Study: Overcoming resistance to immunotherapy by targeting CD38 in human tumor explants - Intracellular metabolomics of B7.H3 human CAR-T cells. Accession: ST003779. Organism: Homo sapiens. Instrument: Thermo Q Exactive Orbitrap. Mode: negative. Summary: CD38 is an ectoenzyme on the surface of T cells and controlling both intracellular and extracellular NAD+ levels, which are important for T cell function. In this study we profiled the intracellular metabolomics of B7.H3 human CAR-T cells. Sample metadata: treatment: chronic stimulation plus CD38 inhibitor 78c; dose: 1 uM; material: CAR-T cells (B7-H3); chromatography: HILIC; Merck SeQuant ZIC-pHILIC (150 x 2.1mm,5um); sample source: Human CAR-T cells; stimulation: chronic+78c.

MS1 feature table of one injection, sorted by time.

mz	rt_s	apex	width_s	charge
259.045	514	1.1e6	10	-
355.051	514	1.0e6	8	-
414.084	514	9.1e5	5	-
220.983	514	8.9e5	12	-
383.026	514	8.8e5	13	-
391.068	514	8.5e5	7	-
353.052	514	8.3e5	12	-
203.036	514	7.4e5	10	-
290.056	514	6.4e5	17	-
134.989	514	4.5e5	12	-
449.074	514	4.3e5	17	-
249.041	514	3.5e5	14	-
331.067	514	2.7e5	10	-
185.009	515	1.5e6	9	-
345.026	515	1.3e6	7	-
163.030	515	1.2e6	13	-
247.045	515	1.1e6	7	-
343.051	515	7.8e5	10	-
363.073	515	7.4e5	7	-
344.030	515	6.1e5	3	-
213.051	515	5.4e5	6	-
382.030	515	2.9e5	7	-
189.021	516	1.4e6	12	-
160.842	516	1.4e6	13	-
238.006	516	1.2e6	15	-
316.980	516	1.1e6	7	-
305.031	516	1.1e6	9	-
362.986	516	9.7e5	10	-
290.068	516	6.4e5	6	-
319.047	516	5.5e5	12	-
216.051	516	5.4e5	32	-
215.067	516	5.1e5	12	-
127.998	516	4.6e5	8	-
263.040	516	3.9e5	25	-
311.061	516	3.9e5	8	-
162.970	516	3.1e5	13	-
267.998	516	2.3e5	9	-
266.001	517	1.2e6	10	-
333.062	517	1.1e6	10	-
351.073	517	9.9e5	9	-
262.056	517	8.2e5	8	-
333.026	517	6.4e5	12	-
316.035	517	6.2e5	10	-
158.993	517	6.0e5	15	-
350.041	517	5.9e5	23	-
318.063	517	5.8e5	8	-
138.019	517	4.8e5	13	-
323.078	517	4.8e5	9	-
126.019	517	4.4e5	13	-
136.862	517	3.6e5	16	-
245.077	519	1.6e6	12	-
200.019	519	1.2e6	8	-
156.030	519	8.3e5	9	-
83.014	519	6.4e5	14	-
83.025	519	5.9e5	20	-
288.040	519	5.3e5	7	-
291.071	519	4.4e5	17	-
248.077	519	4.1e5	14	-
247.994	520	9.7e5	13	-
326.964	520	9.7e5	9	-
336.057	520	8.8e5	5	-
317.062	520	8.4e5	9	-
214.012	520	7.3e5	14	-
134.865	520	6.2e5	21	-
150.886	520	5.3e5	12	-
276.931	520	5.2e5	20	-
108.902	520	4.1e5	17	-
270.797	520	3.8e5	7	-
102.019	520	3.0e5	18	-
279.071	521	1.2e6	22	-
381.078	521	1.0e6	7	-
112.988	521	8.1e5	8	-
216.031	521	7.7e5	9	-
248.987	521	5.1e5	9	-
198.021	521	4.3e5	10	-
249.991	521	4.2e5	8	-
343.979	521	3.9e5	12	-
261.072	522	1.5e6	12	-
337.040	522	1.4e6	7	-
198.982	522	1.3e6	12	-
362.041	522	1.0e6	14	-
100.040	522	9.0e5	16	-
96.922	522	7.3e5	18	-
290.088	522	7.3e5	10	-
268.800	522	6.7e5	8	-
344.042	522	6.5e5	6	-
264.982	522	6.0e5	16	-
282.993	522	5.5e5	3	-
191.032	522	4.9e5	9	-
200.103	522	4.6e5	10	-
86.025	522	4.4e5	14	-
91.740	522	2.8e5	23	-
293.012	523	9.4e5	7	-
178.975	523	8.2e5	10	-
241.046	523	6.3e5	8	-
389.052	523	6.1e5	7	-
356.038	523	3.8e5	12	-
145.035	524	1.1e6	10	-
217.082	524	9.0e5	13	-
283.958	524	8.6e5	9	-
228.009	524	5.9e5	18	-
172.025	524	5.8e5	18	-
285.955	524	5.3e5	12	-
116.035	524	4.9e5	22	-
311.911	524	4.3e5	10	-
326.064	524	4.0e5	7	-
243.050	524	3.3e5	13	-
302.051	524	2.3e5	31	-
144.969	525	1.5e6	15	-
273.072	525	9.3e5	15	-
246.056	525	8.0e5	22	-
159.029	525	7.8e5	22	-
371.986	525	7.4e5	9	-
130.889	525	7.2e5	15	-
97.973	525	4.9e5	20	-
249.061	525	3.9e5	16	-
236.927	525	2.4e5	6	-
72.943	527	1.2e6	11	-
312.907	527	1.2e6	11	-
288.908	527	1.1e6	9	-
154.998	527	8.4e5	25	-
383.046	527	7.4e5	14	-
112.999	527	5.2e5	21	-
390.036	527	5.0e5	11	-
131.035	527	4.3e5	17	-
142.973	527	4.1e5	9	-
132.886	527	3.0e5	7	-
371.974	527	2.6e5	6	-
252.941	528	1.6e6	10	-
251.003	528	1.2e6	9	-
372.970	528	8.2e5	10	-
112.988	528	7.2e5	10	-
70.946	528	6.7e5	15	-
164.056	528	6.3e5	9	-
267.045	528	4.4e5	8	-
287.911	528	4.2e5	9	-
233.924	528	4.1e5	6	-
364.889	528	3.8e5	8	-
130.957	528	3.8e5	20	-
250.007	528	2.6e5	6	-
172.957	529	1.4e6	9	-
209.934	529	1.2e6	8	-
128.035	529	1.1e6	17	-
197.957	529	1.0e6	10	-
254.938	529	6.9e5	9	-
164.838	529	6.8e5	9	-
268.900	529	5.7e5	8	-
319.078	529	5.1e5	22	-
251.944	529	4.6e5	12	-
253.941	529	3.9e5	6	-
336.898	529	3.7e5	8	-
361.007	529	3.6e5	8	-
310.970	529	3.5e5	7	-
74.940	529	3.4e5	6	-
140.975	529	3.2e5	8	-
212.928	529	2.8e5	6	-
270.897	529	2.3e5	5	-
257.924	529	2.2e5	8	-
330.918	530	1.5e6	21	-
294.993	530	1.4e6	11	-
162.842	530	9.9e5	6	-
319.006	530	9.6e5	9	-
84.009	530	9.5e5	17	-
201.046	530	9.0e5	7	-
258.920	530	8.9e5	20	-
332.915	530	7.1e5	10	-
234.930	530	6.1e5	7	-
283.029	530	6.1e5	11	-
234.061	530	5.6e5	16	-
243.062	530	5.4e5	7	-
314.905	530	4.5e5	18	-
130.062	530	4.3e5	9	-
161.842	530	4.0e5	11	-
407.989	530	3.5e5	9	-
74.025	530	3.4e5	11	-
321.003	530	3.1e5	9	-
389.984	530	3.1e5	8	-
319.090	530	3.0e5	8	-
409.025	530	2.9e5	13	-
174.046	530	2.6e5	5	-
162.070	531	1.4e6	5	-
174.012	531	1.4e6	11	1
237.061	531	9.9e5	9	-
291.082	531	9.8e5	9	-
201.040	531	9.3e5	10	-
170.093	531	9.1e5	9	-
390.981	531	8.7e5	10	-
350.030	531	8.1e5	7	-
244.022	531	7.8e5	8	-
237.124	531	7.3e5	11	-
144.030	531	6.7e5	8	-
220.046	531	6.6e5	8	-
352.027	531	6.5e5	8	-
206.030	531	6.3e5	20	-
203.014	531	6.2e5	5	-
162.076	531	5.5e5	6	-
273.037	531	5.1e5	7	-
363.084	531	5.0e5	9	-
125.024	531	5.0e5	9	-
229.035	531	5.0e5	11	-
